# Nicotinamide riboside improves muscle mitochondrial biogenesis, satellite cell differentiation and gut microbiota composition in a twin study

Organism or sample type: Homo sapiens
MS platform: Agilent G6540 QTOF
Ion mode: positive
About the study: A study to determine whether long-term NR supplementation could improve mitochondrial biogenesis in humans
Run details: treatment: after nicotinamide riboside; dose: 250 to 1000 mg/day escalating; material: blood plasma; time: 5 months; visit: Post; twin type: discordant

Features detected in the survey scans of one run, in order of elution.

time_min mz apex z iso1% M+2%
1.77 572.461 3.8e2 - - -
1.78 312.326 1.1e3 - - -
1.78 504.308 7.2e2 - - -
1.78 265.080 6.1e2 - - -
1.78 540.242 4.0e2 - - -
1.78 385.349 3.8e2 - - -
1.78 256.261 3.8e2 - - -
1.78 532.442 3.6e2 - - -
1.79 482.324 1.2e3 - - -
1.79 221.092 9.0e2 - - -
1.79 679.511 7.0e2 - - -
1.80 512.334 1.6e3 - - -
1.81 460.280 9.5e2 - - -
1.81 528.298 8.7e2 - - -
1.81 211.144 4.6e2 - - -
1.81 303.096 3.7e2 - - -
1.82 131.162 4.5e2 - - -
1.82 708.497 3.7e2 - - -
1.83 439.382 1.4e3 - - -
1.83 145.986 7.1e2 - - -
1.83 242.221 7.0e2 - - -
1.83 279.165 6.5e2 - - -
1.83 300.200 4.7e2 - - -
1.83 256.174 4.6e2 - - -
1.83 89.060 4.2e2 - - -
1.83 131.113 3.8e2 - - -
1.83 319.288 3.8e2 - - -
1.84 134.117 2.1e3 - - -
1.84 226.082 1.9e3 - - -
1.84 279.170 7.0e2 - - -
1.84 565.568 6.9e2 - - -
1.84 214.181 6.2e2 - - -
1.84 157.170 5.5e2 - - -
1.84 746.565 3.8e2 - - -
1.84 386.121 3.7e2 - - -
1.85 358.093 8.0e2 - - -
1.85 391.342 7.7e2 - - -
1.85 289.293 6.0e2 - - -
1.85 316.324 5.4e2 - - -
1.85 180.088 5.2e2 - - -
